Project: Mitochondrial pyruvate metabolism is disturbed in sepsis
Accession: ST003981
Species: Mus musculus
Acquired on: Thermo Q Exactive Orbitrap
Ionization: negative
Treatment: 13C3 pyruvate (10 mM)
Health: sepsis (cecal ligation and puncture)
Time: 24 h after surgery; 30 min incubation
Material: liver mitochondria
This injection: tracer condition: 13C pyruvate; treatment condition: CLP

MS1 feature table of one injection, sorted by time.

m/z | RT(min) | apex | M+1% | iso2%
113.024 | 1.95 | 2.6e6 | - | -
109.029 | 1.95 | 8.7e5 | - | -
413.930 | 1.98 | 3.5e5 | - | -
236.976 | 1.99 | 2.2e6 | - | -
412.932 | 1.99 | 6.6e5 | - | -
448.899 | 1.99 | 4.5e5 | - | -
237.971 | 1.99 | 4.4e5 | - | -
116.929 | 2.03 | 7.2e6 | - | -
447.901 | 2.03 | 4.0e5 | - | -
410.937 | 2.04 | 4.5e5 | - | -
237.977 | 2.04 | 4.4e5 | - | -
116.929 | 2.05 | 7.6e6 | - | -
370.921 | 2.12 | 8.1e5 | - | -
369.923 | 2.13 | 7.4e5 | - | -
240.968 | 2.14 | 3.7e5 | - | -
233.867 | 2.15 | 3.3e5 | - | -
116.929 | 2.18 | 8.7e6 | - | -
249.977 | 2.18 | 1.4e6 | - | -
141.017 | 2.19 | 8.5e6 | - | -
155.002 | 2.19 | 2.8e6 | - | -
207.967 | 2.19 | 5.1e5 | - | -
161.046 | 2.33 | 7.8e6 | - | -
116.929 | 2.34 | 9.2e6 | - | -
155.002 | 2.40 | 2.9e6 | - | -
141.017 | 2.41 | 8.6e6 | - | -
191.984 | 2.42 | 4.0e5 | - | -
116.929 | 2.47 | 9.1e6 | - | -
115.921 | 2.53 | 4.6e6 | - | -
116.929 | 2.54 | 9.2e6 | - | -
236.979 | 2.54 | 3.5e5 | - | -
116.929 | 2.56 | 8.0e6 | - | -
141.017 | 2.59 | 8.3e6 | - | -
115.921 | 2.61 | 4.6e6 | - | -
161.046 | 2.67 | 7.4e6 | - | -
116.929 | 2.93 | 8.7e6 | - | -
141.017 | 2.94 | 9.2e6 | - | -
119.035 | 2.94 | 2.0e6 | - | -
116.929 | 3.00 | 8.8e6 | - | -
115.921 | 3.00 | 4.5e6 | - | -
116.929 | 3.06 | 8.4e6 | - | -
119.035 | 3.17 | 2.0e6 | - | -
115.921 | 3.21 | 4.4e6 | - | -
141.017 | 3.37 | 9.7e6 | - | -
116.929 | 3.37 | 8.2e6 | - | -
141.017 | 3.43 | 9.1e6 | - | -
119.035 | 3.44 | 1.9e6 | - | -
161.046 | 3.49 | 7.4e6 | - | -
161.046 | 3.61 | 7.1e6 | - | -
119.035 | 3.61 | 2.1e6 | - | -
141.017 | 3.68 | 9.4e6 | - | -
141.017 | 3.70 | 1.0e7 | - | -
119.035 | 3.70 | 2.1e6 | - | -
141.017 | 3.87 | 9.6e6 | - | -
141.019 | 3.90 | 4.0e5 | - | -
155.002 | 3.94 | 3.5e6 | - | -
101.024 | 3.94 | 3.4e6 | - | -
116.929 | 3.95 | 8.1e6 | - | -
141.017 | 3.98 | 9.1e6 | - | -
115.921 | 3.99 | 3.5e6 | - | -
116.929 | 4.00 | 8.3e6 | - | -
141.017 | 4.18 | 9.6e6 | - | -
161.046 | 4.24 | 7.0e6 | - | -
101.024 | 4.32 | 3.2e6 | - | -
119.035 | 4.32 | 2.1e6 | - | -
116.929 | 4.33 | 9.3e6 | - | -
155.002 | 4.37 | 3.7e6 | - | -
115.921 | 4.38 | 3.9e6 | - | -
99.009 | 4.54 | 8.3e5 | - | -
79.957 | 4.54 | 3.3e5 | - | -
116.929 | 4.55 | 1.0e7 | - | -
115.921 | 4.55 | 3.1e6 | - | -
156.103 | 4.55 | 3.0e6 | - | -
161.046 | 4.59 | 7.2e6 | - | -
101.024 | 4.59 | 3.5e6 | - | -
155.002 | 4.60 | 4.1e6 | - | -
116.929 | 4.63 | 9.8e6 | - | -
115.921 | 4.63 | 3.2e6 | - | -
161.046 | 4.64 | 6.3e6 | - | -
155.002 | 4.64 | 4.0e6 | - | -
99.009 | 4.64 | 9.6e5 | - | -
79.957 | 4.73 | 3.9e5 | - | -
99.009 | 4.77 | 8.4e5 | - | -
208.059 | 4.77 | 4.1e5 | - | -
101.024 | 4.80 | 3.1e6 | - | -
141.019 | 4.82 | 3.7e5 | - | -
113.024 | 4.85 | 2.4e6 | - | -
99.009 | 4.85 | 9.6e5 | - | -
161.046 | 4.86 | 6.8e6 | - | -
119.035 | 4.86 | 2.4e6 | - | -
79.957 | 4.91 | 1.1e6 | - | -
208.059 | 4.91 | 8.2e5 | - | -
384.025 | 4.94 | 9.3e5 | - | -
385.023 | 4.96 | 6.8e5 | 13 | -
306.040 | 4.96 | 3.7e5 | - | -
439.118 | 4.97 | 6.1e5 | - | -
417.136 | 4.98 | 1.6e6 | 14 | -
209.062 | 4.98 | 4.5e5 | - | -
304.051 | 4.98 | 4.4e5 | - | -
290.067 | 4.99 | 2.8e6 | - | -
307.989 | 4.99 | 1.6e6 | - | -
209.064 | 4.99 | 9.6e5 | - | -
161.046 | 4.99 | 6.7e6 | - | -
79.957 | 4.99 | 1.7e6 | - | -
99.009 | 4.99 | 9.1e5 | - | -
116.929 | 5.01 | 1.0e7 | - | -
208.060 | 5.02 | 1.1e6 | - | -
208.071 | 5.03 | 4.4e5 | - | -
386.021 | 5.03 | 3.5e5 | - | -
208.069 | 5.04 | 6.6e5 | - | -
276.051 | 5.04 | 6.3e5 | - | -
382.028 | 5.06 | 3.8e5 | - | -
208.060 | 5.11 | 7.4e5 | - | -
79.957 | 5.25 | 9.5e5 | - | -
113.024 | 5.36 | 2.2e6 | - | -
155.002 | 5.44 | 4.4e6 | - | -
208.060 | 5.44 | 5.6e5 | - | -
208.060 | 5.44 | 4.3e5 | - | -
101.024 | 5.48 | 3.3e6 | - | -
113.024 | 5.48 | 2.4e6 | - | -
113.024 | 5.55 | 2.5e6 | - | -
114.056 | 5.59 | 2.6e6 | - | -
113.024 | 5.60 | 2.1e6 | - | -
161.046 | 5.62 | 7.0e6 | - | -
155.002 | 5.68 | 5.2e6 | - | -
87.045 | 5.68 | 3.0e6 | - | -
194.906 | 5.69 | 9.1e5 | - | -
156.103 | 6.11 | 5.5e6 | 8 | -
114.056 | 6.11 | 2.7e6 | - | -
161.046 | 6.15 | 6.8e6 | - | -
116.927 | 6.21 | 4.3e5 | - | -
115.921 | 6.23 | 3.0e6 | - | -
202.987 | 6.23 | 8.7e5 | - | -
158.119 | 6.25 | 8.2e6 | 9 | -
335.077 | 6.25 | 8.6e5 | 14 | -
240.121 | 6.25 | 6.9e5 | - | -
334.079 | 6.25 | 4.6e5 | - | -
369.923 | 6.32 | 4.3e5 | - | -
370.921 | 6.33 | 4.1e5 | - | -
221.958 | 6.35 | 2.8e6 | - | -
257.924 | 6.36 | 6.0e5 | - | -
411.934 | 6.36 | 5.0e5 | - | -
447.901 | 6.38 | 5.1e5 | - | -
448.899 | 6.38 | 4.5e5 | - | -
412.932 | 6.38 | 3.5e5 | - | -
410.937 | 6.38 | 3.4e5 | - | -
220.960 | 6.39 | 1.7e6 | - | -
177.968 | 6.40 | 2.1e6 | - | -
174.955 | 6.40 | 1.0e6 | - | -
222.955 | 6.41 | 6.0e5 | - | -
176.950 | 6.41 | 4.1e5 | - | -
304.957 | 6.41 | 3.9e5 | - | -
302.962 | 6.45 | 1.0e6 | - | -
113.024 | 6.59 | 2.5e6 | - | -
156.085 | 6.65 | 1.8e6 | - | -
112.098 | 6.65 | 9.6e5 | - | -
179.073 | 6.65 | 8.4e5 | - | -
239.094 | 6.65 | 6.9e5 | - | -
273.031 | 6.65 | 5.7e5 | - | -
138.074 | 6.65 | 3.9e5 | - | -
274.029 | 6.66 | 9.1e5 | - | -
155.079 | 6.66 | 4.7e5 | - | -
139.081 | 6.66 | 4.7e5 | - | -
156.088 | 6.66 | 4.7e5 | - | -
113.024 | 6.79 | 2.3e6 | - | -
308.206 | 6.82 | 3.3e5 | - | -
308.170 | 6.87 | 3.7e5 | - | -
184.896 | 6.94 | 9.2e5 | - | -
113.024 | 6.95 | 2.5e6 | - | -
353.942 | 6.97 | 8.1e5 | - | -
98.061 | 6.97 | 5.4e5 | - | -
303.960 | 6.98 | 1.6e6 | - | -
113.024 | 7.00 | 2.1e6 | - | -
280.175 | 7.01 | 6.0e5 | - | -
384.965 | 7.03 | 3.3e5 | - | -
147.030 | 7.08 | 3.7e5 | - | -
132.067 | 7.09 | 5.6e5 | - | -
306.191 | 7.10 | 4.2e5 | - | -
322.185 | 7.16 | 1.6e6 | - | -
115.921 | 7.28 | 4.7e6 | - | -
161.046 | 7.32 | 7.6e6 | - | -
115.921 | 7.32 | 5.1e6 | - | -
183.898 | 7.37 | 5.0e5 | - | -
211.919 | 7.37 | 4.8e5 | - | -
155.002 | 7.38 | 9.5e6 | - | -
115.921 | 7.38 | 5.2e6 | - | -
140.108 | 7.38 | 2.9e6 | - | -
210.999 | 7.38 | 8.2e5 | - | -
234.969 | 7.38 | 3.3e5 | - | -
161.046 | 7.39 | 6.9e6 | - | -
262.165 | 7.41 | 1.0e6 | 17 | -
368.152 | 7.43 | 5.5e5 | - | -
115.921 | 7.50 | 5.3e6 | - | -
385.963 | 7.50 | 3.4e5 | - | -
354.175 | 7.56 | 3.8e5 | - | -
115.921 | 7.58 | 5.3e6 | - | -
147.030 | 7.58 | 4.2e5 | - | -
115.921 | 7.65 | 6.2e6 | - | -
316.121 | 7.65 | 8.3e5 | - | -
141.019 | 7.65 | 3.6e5 | - | -
115.921 | 7.75 | 6.5e6 | - | -
187.010 | 7.75 | 3.6e5 | - | -
159.122 | 7.89 | 5.9e5 | - | -
345.274 | 7.94 | 3.4e5 | - | -
113.024 | 7.95 | 2.8e6 | 6 | -
318.227 | 7.96 | 1.3e6 | - | -
115.921 | 7.98 | 7.9e6 | - | -
209.004 | 8.00 | 3.8e5 | - | -
338.199 | 8.13 | 5.0e5 | - | -
147.020 | 8.16 | 1.0e6 | - | -
220.899 | 8.17 | 3.7e5 | - | -
95.025 | 8.19 | 3.3e5 | - | -
338.141 | 8.21 | 4.2e5 | - | -
115.921 | 8.27 | 9.7e6 | - | -
326.109 | 8.28 | 5.4e5 | - | -
134.047 | 8.29 | 4.1e5 | - | -
127.997 | 8.30 | 3.2e5 | - | -
115.921 | 8.31 | 1.0e7 | - | -
158.119 | 8.34 | 6.5e6 | - | -
240.121 | 8.34 | 7.3e5 | - | -
174.947 | 8.34 | 3.6e5 | - | -
280.167 | 8.36 | 4.1e5 | - | -
161.046 | 8.37 | 7.3e6 | - | -
300.126 | 8.37 | 3.7e6 | 12 | -
301.126 | 8.37 | 3.7e5 | - | -
169.051 | 8.38 | 5.2e5 | - | -
172.134 | 8.41 | 8.6e5 | - | -
202.145 | 8.41 | 4.1e5 | - | -
223.020 | 8.42 | 3.0e6 | - | -
238.869 | 8.42 | 8.5e5 | - | -
130.087 | 8.42 | 6.3e5 | - | -
156.999 | 8.42 | 5.3e5 | - | -
236.870 | 8.42 | 4.3e5 | - | -
154.947 | 8.42 | 3.4e5 | - | -
237.871 | 8.43 | 7.5e5 | - | -
172.958 | 8.44 | 1.6e6 | - | -
236.992 | 8.44 | 5.0e5 | - | -
240.870 | 8.45 | 1.1e6 | - | -
234.872 | 8.47 | 6.4e5 | - | -
234.969 | 8.47 | 3.3e5 | - | -
116.926 | 8.47 | 3.2e5 | - | -
242.872 | 8.49 | 4.5e5 | - | -
183.027 | 8.50 | 6.0e5 | - | -
203.023 | 8.52 | 5.4e5 | - | -
334.079 | 8.52 | 4.5e5 | - | -
401.129 | 8.55 | 1.1e6 | - | -
143.991 | 8.55 | 1.1e6 | - | -
134.895 | 8.55 | 5.0e5 | - | -
167.035 | 8.55 | 3.3e5 | - | -
114.934 | 8.56 | 2.0e6 | - | -
156.001 | 8.56 | 7.2e5 | - | -
99.009 | 8.57 | 1.8e6 | - | -
223.950 | 8.57 | 3.6e5 | - | -
163.004 | 8.57 | 3.2e5 | - | -
185.043 | 8.58 | 4.1e6 | - | -
153.056 | 8.58 | 1.6e6 | - | -
176.960 | 8.58 | 3.3e5 | - | -
157.012 | 8.59 | 1.3e6 | - | -
213.908 | 8.59 | 1.3e6 | - | -
201.025 | 8.60 | 3.7e6 | - | -
94.981 | 8.60 | 3.0e6 | - | -
169.012 | 8.60 | 1.8e6 | - | -
178.973 | 8.60 | 1.4e6 | - | -
161.914 | 8.60 | 7.2e5 | - | -
239.871 | 8.60 | 4.4e5 | - | -
194.906 | 8.61 | 3.6e5 | - | -
344.972 | 8.61 | 3.3e5 | - | -
156.005 | 8.61 | 3.1e5 | - | -
290.952 | 8.62 | 9.8e5 | - | -
213.038 | 8.62 | 5.8e5 | - | -
139.038 | 8.63 | 5.4e5 | - | -
191.984 | 8.63 | 3.9e5 | - | -
305.022 | 8.64 | 8.5e5 | - | -
299.005 | 8.67 | 1.4e6 | - | -
435.946 | 8.67 | 4.4e5 | - | -
239.945 | 8.67 | 3.3e5 | - | -
217.003 | 8.68 | 9.3e6 | 6 | -
271.940 | 8.68 | 5.6e6 | - | -
235.978 | 8.68 | 3.2e6 | 20 | -
398.981 | 8.68 | 1.3e6 | - | -
156.991 | 8.68 | 1.0e6 | - | -
237.950 | 8.68 | 8.7e5 | - | -
283.027 | 8.68 | 7.5e5 | - | -
295.910 | 8.68 | 4.8e5 | - | -
267.045 | 8.68 | 4.7e5 | - | -
192.945 | 8.68 | 4.5e5 | - | -
320.950 | 8.68 | 4.3e5 | - | -
201.038 | 8.68 | 4.2e5 | - | -
234.969 | 8.68 | 3.8e5 | - | -
345.970 | 8.68 | 3.7e5 | - | -
236.976 | 8.69 | 2.0e6 | - | -
335.077 | 8.69 | 7.8e5 | - | -
207.952 | 8.69 | 7.0e5 | - | -
481.982 | 8.69 | 3.8e5 | - | -
108.996 | 8.69 | 4.7e5 | - | -
262.970 | 8.70 | 7.8e5 | - | -
287.993 | 8.70 | 3.9e5 | - | -
202.949 | 8.70 | 3.4e5 | - | -
317.975 | 8.71 | 9.4e6 | 8 | -
399.979 | 8.71 | 1.6e6 | - | -
192.955 | 8.71 | 4.2e5 | - | -
102.056 | 8.71 | 3.5e5 | - | -
171.986 | 8.71 | 3.1e5 | - | -
212.910 | 8.72 | 6.9e5 | - | -
261.028 | 8.72 | 4.2e5 | - | -
319.952 | 8.72 | 3.5e5 | - | -
288.898 | 8.72 | 3.3e5 | - | -
249.977 | 8.72 | 3.2e5 | - | -
219.978 | 8.73 | 1.5e6 | - | -
191.947 | 8.73 | 1.3e6 | - | -
270.942 | 8.73 | 9.6e5 | - | -
240.968 | 8.73 | 6.7e5 | - | -
291.988 | 8.73 | 4.2e5 | - | -
234.981 | 8.73 | 3.9e5 | - | -
300.983 | 8.73 | 3.8e5 | - | -
362.001 | 8.73 | 3.4e5 | - | -
106.919 | 8.73 | 3.2e5 | - | -
218.980 | 8.74 | 1.6e6 | - | -
190.949 | 8.74 | 1.2e6 | - | -
237.971 | 8.74 | 8.7e5 | - | -
175.962 | 8.74 | 7.5e5 | - | -
89.926 | 8.74 | 6.4e5 | - | -
263.968 | 8.74 | 5.4e5 | - | -
400.976 | 8.74 | 5.3e5 | - | -
238.948 | 8.74 | 5.2e5 | - | -
279.001 | 8.74 | 5.0e5 | - | -
222.953 | 8.74 | 4.5e5 | - | -
393.962 | 8.74 | 4.2e5 | - | -
91.921 | 8.74 | 3.1e5 | - | -
316.977 | 8.75 | 6.0e6 | 9 | 39
233.994 | 8.75 | 6.1e5 | - | -
220.976 | 8.75 | 5.9e5 | - | -
232.996 | 8.75 | 4.5e5 | - | -
199.028 | 8.75 | 4.5e5 | - | -
237.977 | 8.75 | 4.3e5 | - | -
361.003 | 8.75 | 3.9e5 | - | -
188.018 | 8.75 | 3.2e5 | - | -
208.950 | 8.76 | 6.1e6 | - | -
221.955 | 8.76 | 7.9e5 | - | -
199.059 | 8.76 | 4.9e5 | - | -
301.981 | 8.76 | 4.9e5 | - | -
205.963 | 8.76 | 4.1e5 | - | -
320.970 | 8.76 | 3.9e5 | - | -
90.924 | 8.76 | 3.3e5 | - | -
368.152 | 8.77 | 1.2e6 | 18 | -
127.001 | 8.81 | 4.6e6 | - | -
318.227 | 8.82 | 4.8e6 | 16 | -
304.212 | 8.82 | 1.1e6 | 22 | -
213.926 | 8.84 | 2.5e6 | - | -
294.183 | 8.84 | 1.4e6 | 18 | 33
184.906 | 8.84 | 6.7e5 | - | -
197.022 | 8.84 | 6.3e5 | - | -
124.895 | 8.84 | 5.0e5 | - | -
292.933 | 8.84 | 4.0e5 | - | -
153.924 | 8.84 | 3.7e5 | - | -
210.931 | 8.85 | 4.4e6 | 5 | 24
187.885 | 8.85 | 4.2e6 | - | -
197.808 | 8.85 | 1.8e6 | - | -
270.139 | 8.85 | 1.5e6 | 14 | 75
195.811 | 8.85 | 1.3e6 | - | -
128.871 | 8.85 | 1.0e6 | - | -
129.871 | 8.85 | 9.1e5 | - | -
322.169 | 8.85 | 6.6e5 | - | -
164.839 | 8.85 | 6.4e5 | - | -
215.032 | 8.85 | 5.8e5 | - | -
188.884 | 8.85 | 5.7e5 | - | -
129.869 | 8.85 | 5.2e5 | - | -
192.958 | 8.85 | 4.2e5 | - | -
257.818 | 8.85 | 4.1e5 | - | -
324.166 | 8.85 | 4.0e5 | - | -
191.879 | 8.85 | 3.9e5 | - | -
330.131 | 8.85 | 3.6e5 | - | -
189.882 | 8.86 | 2.7e6 | - | -
163.840 | 8.86 | 2.2e6 | - | -
134.895 | 8.86 | 1.9e6 | - | -
127.874 | 8.86 | 1.5e6 | - | -
232.087 | 8.86 | 1.3e6 | - | -
72.943 | 8.86 | 1.1e6 | - | -
186.887 | 8.86 | 1.0e6 | - | -
70.946 | 8.86 | 1.0e6 | - | -
272.154 | 8.86 | 8.9e5 | - | -
92.928 | 8.86 | 8.5e5 | - | -
199.805 | 8.86 | 8.1e5 | - | -
162.843 | 8.86 | 7.2e5 | - | -
130.868 | 8.86 | 7.0e5 | - | -
274.152 | 8.86 | 6.0e5 | - | -
136.892 | 8.86 | 5.9e5 | - | -
153.869 | 8.86 | 4.7e5 | - | -
255.821 | 8.86 | 4.3e5 | - | -
131.866 | 8.86 | 3.9e5 | - | -
294.110 | 8.86 | 3.2e5 | - | -
211.929 | 8.87 | 8.0e6 | 4 | -
161.046 | 8.87 | 6.6e6 | - | -
165.837 | 8.87 | 2.3e6 | - | -
130.957 | 8.87 | 1.2e6 | - | -
234.084 | 8.87 | 8.5e5 | - | -
94.925 | 8.87 | 7.2e5 | - | -
167.834 | 8.87 | 7.0e5 | - | -
132.954 | 8.87 | 4.4e5 | - | -
183.066 | 8.87 | 4.3e5 | - | -
132.946 | 8.87 | 3.3e5 | - | -
